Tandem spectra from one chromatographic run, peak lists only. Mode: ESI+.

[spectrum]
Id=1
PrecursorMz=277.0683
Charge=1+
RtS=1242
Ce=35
<177.048, 3>
<187.111, 4>
<199.004, 7>
<201.038, 3>
<202.895, 3>
<204.859, 3>
<217.071, 10>
<230.166, 3>
<231.041, 4>
<235.229, 100>
<259.076, 23>

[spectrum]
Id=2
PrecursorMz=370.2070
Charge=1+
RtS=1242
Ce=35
<132.044, 100>
<162.071, 2>
<173.049, 3>
<208.172, 5>
<266.162, 12>
<289.142, 5>
<328.119, 5>
<339.186, 2>
<352.682, 3>

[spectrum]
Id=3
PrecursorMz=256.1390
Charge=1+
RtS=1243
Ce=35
<97.035, 3>
<99.075, 3>
<114.091, 3>
<124.021, 4>
<130.141, 3>
<155.070, 17>
<210.037, 6>
<212.122, 7>
<238.835, 100>

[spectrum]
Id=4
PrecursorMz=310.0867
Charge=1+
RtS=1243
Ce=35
<129.984, 3>
<163.879, 24>
<180.950, 100>
<234.984, 15>
<292.124, 6>
<300.810, 3>

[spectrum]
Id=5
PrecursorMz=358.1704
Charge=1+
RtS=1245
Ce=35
<127.056, 12>
<182.838, 5>
<260.156, 19>
<285.180, 7>
<295.132, 52>
<295.936, 100>
<341.385, 81>
<342.126, 11>
<350.156, 9>

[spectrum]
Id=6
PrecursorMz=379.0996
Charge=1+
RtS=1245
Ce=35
<249.127, 3>
<270.964, 2>
<287.349, 6>
<334.180, 9>
<336.013, 100>
<352.421, 4>
<361.960, 7>

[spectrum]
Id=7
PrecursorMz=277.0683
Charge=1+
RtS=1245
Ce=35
<154.967, 3>
<161.135, 3>
<174.935, 3>
<188.235, 3>
<198.908, 4>
<204.840, 7>
<217.070, 14>
<235.218, 100>
<248.958, 3>
<258.193, 4>
<259.197, 27>
<270.968, 4>

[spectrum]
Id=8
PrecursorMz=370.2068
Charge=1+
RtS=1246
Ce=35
<115.897, 3>
<132.028, 100>
<266.029, 8>
<277.714, 2>
<278.867, 2>
<279.690, 3>
<289.183, 5>
<327.140, 3>
<341.406, 3>
<352.104, 7>

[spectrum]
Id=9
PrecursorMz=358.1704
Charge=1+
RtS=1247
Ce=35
<115.045, 4>
<129.963, 4>
<145.913, 7>
<204.910, 8>
<212.197, 10>
<212.962, 15>
<214.904, 6>
<247.183, 6>
<259.035, 6>
<259.990, 13>
<261.104, 5>
<265.896, 10>
<295.343, 17>
<296.120, 30>
<327.108, 12>
<341.419, 100>
<342.091, 37>
<350.284, 10>

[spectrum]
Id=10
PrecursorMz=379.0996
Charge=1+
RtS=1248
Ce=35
<175.137, 2>
<233.245, 2>
<247.046, 3>
<252.811, 3>
<255.979, 5>
<267.307, 3>
<324.152, 4>
<328.940, 3>
<334.086, 3>
<335.976, 100>
<362.204, 13>

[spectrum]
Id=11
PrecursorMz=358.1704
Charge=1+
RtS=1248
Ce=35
<127.106, 3>
<148.135, 8>
<181.801, 5>
<190.080, 16>
<198.035, 12>
<212.975, 43>
<227.109, 14>
<228.139, 8>
<245.092, 6>
<256.108, 5>
<260.938, 7>
<269.879, 15>
<272.257, 15>
<274.183, 5>
<276.091, 11>
<287.994, 15>
<294.171, 61>
<297.105, 18>
<298.056, 7>
<303.299, 8>
<316.036, 33>
<317.229, 9>
<325.037, 57>
<327.192, 4>
<337.214, 21>
<342.227, 100>
<343.161, 40>

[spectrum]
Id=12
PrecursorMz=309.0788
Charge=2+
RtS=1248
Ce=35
<126.946, 3>
<129.934, 99>
<179.074, 9>
<199.008, 3>
<202.984, 13>
<216.980, 2>
<220.924, 12>
<233.072, 3>
<243.446, 4>
<244.525, 26>
<245.179, 8>
<263.004, 30>
<270.905, 7>
<271.606, 31>
<276.711, 5>
<277.611, 47>
<291.144, 6>
<300.442, 99>
<301.218, 4>
<357.190, 14>
<359.141, 100>
<385.051, 8>
<411.203, 2>
<413.214, 13>
<486.198, 9>
<488.119, 64>
<489.058, 3>
<542.175, 16>

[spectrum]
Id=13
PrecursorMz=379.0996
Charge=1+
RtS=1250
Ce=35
<136.962, 15>
<181.000, 15>
<217.090, 9>
<230.926, 7>
<235.107, 23>
<244.210, 16>
<246.849, 18>
<248.993, 10>
<254.967, 10>
<289.098, 30>
<319.189, 29>
<331.207, 25>
<332.836, 21>
<349.249, 20>
<361.089, 100>
<364.344, 13>
<370.152, 11>

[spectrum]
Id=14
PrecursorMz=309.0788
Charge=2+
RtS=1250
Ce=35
<130.001, 95>
<178.988, 6>
<181.051, 3>
<199.120, 2>
<203.022, 6>
<220.905, 7>
<233.126, 2>
<243.625, 5>
<244.681, 33>
<262.886, 20>
<270.704, 5>
<271.613, 33>
<276.704, 7>
<277.642, 43>
<280.888, 3>
<291.050, 5>
<299.853, 20>
<300.585, 70>
<301.212, 2>
<357.131, 12>
<359.074, 100>
<385.133, 6>
<413.140, 11>
<470.281, 2>
<486.243, 9>
<488.191, 61>
<541.489, 2>
<542.278, 14>

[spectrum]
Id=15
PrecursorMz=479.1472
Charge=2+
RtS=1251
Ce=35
<233.025, 3>
<299.627, 5>
<309.091, 100>
<317.325, 2>
<361.200, 2>
<374.640, 4>
<376.337, 2>
<433.125, 3>
<434.994, 3>
<616.958, 5>

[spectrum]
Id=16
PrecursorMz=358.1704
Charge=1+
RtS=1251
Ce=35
<129.844, 6>
<149.124, 5>
<150.186, 7>
<163.909, 5>
<178.014, 11>
<179.015, 64>
<189.933, 6>
<196.158, 16>
<197.099, 21>
<212.108, 6>
<213.088, 48>
<215.001, 86>
<216.216, 5>
<225.960, 6>
<259.913, 5>
<264.121, 5>
<266.067, 23>
<292.174, 8>
<294.273, 5>
<296.001, 57>
<297.286, 11>
<312.819, 13>
<339.110, 5>
<341.301, 100>
<350.817, 10>

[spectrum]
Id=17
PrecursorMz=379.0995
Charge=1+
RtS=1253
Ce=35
<137.103, 23>
<160.959, 15>
<230.956, 24>
<247.193, 100>
<251.145, 17>
<285.005, 20>
<287.023, 31>
<305.369, 24>
<306.898, 24>
<314.389, 18>
<319.211, 20>
<331.117, 48>
<333.170, 11>
<351.053, 14>
<360.261, 79>
<361.021, 95>

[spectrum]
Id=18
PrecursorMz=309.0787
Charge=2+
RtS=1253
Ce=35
<129.960, 98>
<178.968, 5>
<203.070, 4>
<220.907, 4>
<233.110, 3>
<243.592, 5>
<244.676, 33>
<262.866, 15>
<271.514, 39>
<276.704, 6>
<277.621, 48>
<291.193, 4>
<299.837, 19>
<300.636, 85>
<357.182, 13>
<359.133, 100>
<385.173, 7>
<413.203, 14>
<470.283, 3>
<486.124, 9>
<488.156, 70>
<542.250, 17>

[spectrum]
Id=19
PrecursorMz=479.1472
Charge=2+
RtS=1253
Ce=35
<300.729, 3>
<308.361, 19>
<309.199, 100>
<360.502, 5>
<392.438, 4>
<460.237, 2>
<461.228, 3>
<469.717, 3>
<616.615, 5>
<617.220, 3>

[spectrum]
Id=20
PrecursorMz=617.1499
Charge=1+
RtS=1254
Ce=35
<359.111, 67>
<413.262, 3>
<470.247, 4>
<488.156, 100>
<542.272, 6>
<598.787, 4>
<599.397, 19>

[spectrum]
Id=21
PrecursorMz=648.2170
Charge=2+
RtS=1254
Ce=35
<308.276, 47>
<309.128, 40>
<310.017, 37>
<325.111, 53>
<400.401, 51>
<441.271, 37>
<455.271, 34>
<478.716, 100>
<590.232, 37>

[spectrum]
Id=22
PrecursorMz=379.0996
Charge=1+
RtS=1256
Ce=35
<177.191, 12>
<181.099, 13>
<187.052, 9>
<213.040, 11>
<244.930, 7>
<246.991, 71>
<277.154, 13>
<289.049, 7>
<291.139, 9>
<305.123, 12>
<313.915, 19>
<316.084, 11>
<323.039, 7>
<332.209, 14>
<333.298, 35>
<334.793, 8>
<338.182, 14>
<348.177, 12>
<358.319, 13>
<361.122, 100>
<362.319, 26>
<369.771, 12>

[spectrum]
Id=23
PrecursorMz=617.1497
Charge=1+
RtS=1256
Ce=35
<359.081, 70>
<413.115, 3>
<470.252, 6>
<488.177, 100>
<542.240, 2>
<599.216, 20>

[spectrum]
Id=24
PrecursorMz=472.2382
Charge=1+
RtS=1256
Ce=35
<221.019, 14>
<241.249, 11>
<256.874, 9>
<264.084, 24>
<294.858, 8>
<323.058, 12>
<357.385, 11>
<368.046, 63>
<380.292, 12>
<383.880, 11>
<426.078, 100>
<442.036, 15>
<453.807, 10>
<454.445, 62>

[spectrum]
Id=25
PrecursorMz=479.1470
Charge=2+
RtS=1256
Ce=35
<271.185, 4>
<309.066, 100>
<374.927, 5>
<435.093, 3>
<617.338, 10>

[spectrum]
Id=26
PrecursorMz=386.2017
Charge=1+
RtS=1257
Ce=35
<239.073, 13>
<258.798, 20>
<281.789, 37>
<295.110, 100>
<311.261, 8>
<320.212, 18>
<336.131, 11>
<341.300, 24>
<346.981, 10>
<368.070, 84>

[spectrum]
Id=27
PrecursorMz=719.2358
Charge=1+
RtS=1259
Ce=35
<511.216, 54>
<526.779, 100>
<587.226, 43>
<621.069, 51>

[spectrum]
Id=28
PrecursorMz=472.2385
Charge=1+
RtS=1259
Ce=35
<136.119, 11>
<241.122, 7>
<242.113, 7>
<251.006, 11>
<252.097, 29>
<343.286, 10>
<353.980, 13>
<368.070, 43>
<380.134, 10>
<395.170, 10>
<426.099, 100>
<433.157, 16>
<453.175, 10>
<454.503, 26>
<455.302, 9>

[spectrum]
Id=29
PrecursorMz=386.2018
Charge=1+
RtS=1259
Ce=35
<239.243, 27>
<253.180, 22>
<265.016, 34>
<294.890, 100>
<318.919, 27>
<355.031, 15>
<355.814, 54>
<365.882, 32>
<368.175, 82>
<376.101, 25>

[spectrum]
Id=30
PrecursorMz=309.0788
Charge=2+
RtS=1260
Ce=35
<129.955, 89>
<130.929, 4>
<181.058, 3>
<203.050, 4>
<220.911, 3>
<232.979, 2>
<244.694, 35>
<262.932, 13>
<271.606, 29>
<272.253, 5>
<277.729, 51>
<291.094, 3>
<300.585, 79>
<301.219, 14>
<359.100, 100>
<360.198, 11>
<385.073, 7>
<413.226, 12>
<414.212, 2>
<470.215, 3>
<488.155, 66>
<489.267, 10>
<542.249, 14>
<543.263, 2>

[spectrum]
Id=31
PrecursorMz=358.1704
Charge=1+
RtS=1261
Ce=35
<114.843, 4>
<148.013, 2>
<178.074, 20>
<179.021, 4>
<196.117, 22>
<208.816, 17>
<226.078, 5>
<229.066, 3>
<258.171, 10>
<258.853, 29>
<294.361, 19>
<295.046, 100>
<340.731, 87>

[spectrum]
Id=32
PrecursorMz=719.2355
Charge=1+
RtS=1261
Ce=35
<537.270, 94>
<548.473, 82>
<672.915, 100>

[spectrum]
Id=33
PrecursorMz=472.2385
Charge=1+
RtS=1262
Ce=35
<179.058, 4>
<221.105, 5>
<222.262, 6>
<252.072, 8>
<264.245, 4>
<276.995, 12>
<324.100, 5>
<325.210, 6>
<335.965, 4>
<345.292, 6>
<359.443, 4>
<368.062, 18>
<380.265, 4>
<395.126, 4>
<426.100, 100>
<436.519, 4>
<454.395, 16>
<455.440, 6>

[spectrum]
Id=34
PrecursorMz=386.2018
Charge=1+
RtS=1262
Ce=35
<182.152, 33>
<224.000, 24>
<238.941, 48>
<295.323, 100>
<314.363, 59>
<322.091, 29>
<324.374, 67>
<342.121, 26>
<355.948, 21>
<366.262, 24>
<368.103, 77>
<369.235, 33>

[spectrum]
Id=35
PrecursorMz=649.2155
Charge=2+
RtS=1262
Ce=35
<309.128, 32>
<423.323, 26>
<470.599, 20>
<478.821, 100>
<484.983, 22>
<486.925, 20>
<545.252, 55>

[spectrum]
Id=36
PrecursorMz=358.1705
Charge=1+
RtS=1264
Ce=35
<114.933, 8>
<132.958, 3>
<148.049, 2>
<178.026, 15>
<196.104, 17>
<208.891, 11>
<229.042, 2>
<240.952, 3>
<259.236, 7>
<295.082, 100>
<298.085, 2>
<340.361, 37>
<340.973, 45>

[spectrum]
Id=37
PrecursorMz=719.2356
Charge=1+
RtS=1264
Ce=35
<492.686, 38>
<527.291, 100>
<548.198, 31>
<586.919, 97>
<692.139, 83>

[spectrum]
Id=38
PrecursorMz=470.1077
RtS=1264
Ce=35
<276.109, 9>
<322.149, 3>
<335.871, 4>
<360.034, 3>
<378.192, 15>
<424.047, 100>

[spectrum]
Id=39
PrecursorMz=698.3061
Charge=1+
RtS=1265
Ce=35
<431.166, 100>

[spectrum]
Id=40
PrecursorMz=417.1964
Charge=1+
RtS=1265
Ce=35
<123.024, 30>
<144.966, 22>
<169.121, 100>
<279.312, 44>
<285.048, 30>
<312.805, 92>
<313.694, 47>
<321.084, 97>
<328.907, 45>
<342.312, 36>
<350.415, 40>
<357.226, 25>
<398.944, 96>
<400.156, 30>
<408.830, 85>

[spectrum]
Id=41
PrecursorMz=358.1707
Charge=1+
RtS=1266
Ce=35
<148.056, 4>
<178.065, 15>
<196.068, 29>
<209.040, 7>
<226.162, 3>
<228.965, 5>
<258.066, 3>
<258.718, 36>
<294.304, 12>
<294.904, 100>
<340.257, 34>
<340.934, 47>

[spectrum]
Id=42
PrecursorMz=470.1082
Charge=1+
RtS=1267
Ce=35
<276.029, 8>
<322.053, 4>
<336.102, 5>
<360.140, 4>
<378.078, 13>
<424.146, 100>

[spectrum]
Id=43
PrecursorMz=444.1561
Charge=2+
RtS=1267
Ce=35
<234.130, 14>
<261.969, 22>
<295.072, 25>
<302.269, 12>
<340.059, 62>
<352.644, 21>
<370.047, 38>
<373.211, 16>
<398.179, 100>
<400.260, 37>
<413.189, 13>
<435.010, 44>

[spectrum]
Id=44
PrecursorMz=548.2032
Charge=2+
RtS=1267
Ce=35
<255.080, 49>
<309.130, 68>
<321.074, 56>
<339.034, 65>
<415.139, 90>
<512.338, 53>
<515.184, 53>
<528.888, 34>
<530.209, 56>
<538.770, 100>
<753.376, 34>

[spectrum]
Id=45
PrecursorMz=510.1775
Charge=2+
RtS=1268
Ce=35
<378.319, 92>
<446.141, 100>
<492.553, 92>

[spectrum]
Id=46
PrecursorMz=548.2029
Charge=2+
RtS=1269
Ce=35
<297.115, 27>
<339.144, 100>
<365.843, 21>
<377.449, 28>
<415.079, 21>
<416.273, 20>
<437.127, 16>
<474.323, 30>
<498.244, 32>
<502.603, 16>
<508.803, 28>
<529.067, 33>
<530.433, 28>

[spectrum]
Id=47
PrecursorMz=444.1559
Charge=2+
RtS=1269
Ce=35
<295.901, 17>
<297.244, 9>
<301.315, 11>
<317.974, 14>
<340.162, 49>
<383.461, 13>
<385.466, 12>
<398.166, 100>
<400.300, 36>
<426.315, 23>

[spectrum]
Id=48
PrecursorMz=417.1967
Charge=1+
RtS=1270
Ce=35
<123.019, 28>
<155.145, 8>
<162.108, 5>
<168.954, 100>
<255.175, 7>
<275.858, 5>
<284.189, 6>
<286.072, 5>
<328.016, 6>
<331.225, 28>
<379.080, 5>
<382.200, 5>
<399.279, 41>

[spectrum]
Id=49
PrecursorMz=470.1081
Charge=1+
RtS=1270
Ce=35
<276.022, 7>
<322.081, 3>
<335.913, 3>
<360.152, 4>
<378.033, 16>
<424.020, 100>

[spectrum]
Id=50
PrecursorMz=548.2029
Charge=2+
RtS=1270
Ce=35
<208.199, 5>
<309.241, 4>
<340.071, 100>
<341.027, 3>
<415.162, 5>
<443.993, 100>
<450.088, 10>
<459.812, 6>
<467.128, 4>
<506.337, 3>
<507.024, 18>

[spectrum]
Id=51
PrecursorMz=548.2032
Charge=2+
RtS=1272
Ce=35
<177.329, 25>
<215.118, 37>
<309.023, 40>
<321.206, 100>
<339.284, 46>
<340.155, 85>
<365.289, 28>
<377.532, 34>
<430.200, 45>
<459.305, 37>
<529.372, 43>
<530.181, 78>

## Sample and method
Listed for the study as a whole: Petroselinum crispum, blank sample
Mass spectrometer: LTQ-FT (Thermo Fisher Scientific)
Run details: cultivar: Paramount; organism: Petroselinum crispum; treatment: cultivation shelf grown, 34S labeled; tissue: shoot
Title: LC-MS analysis of parsley
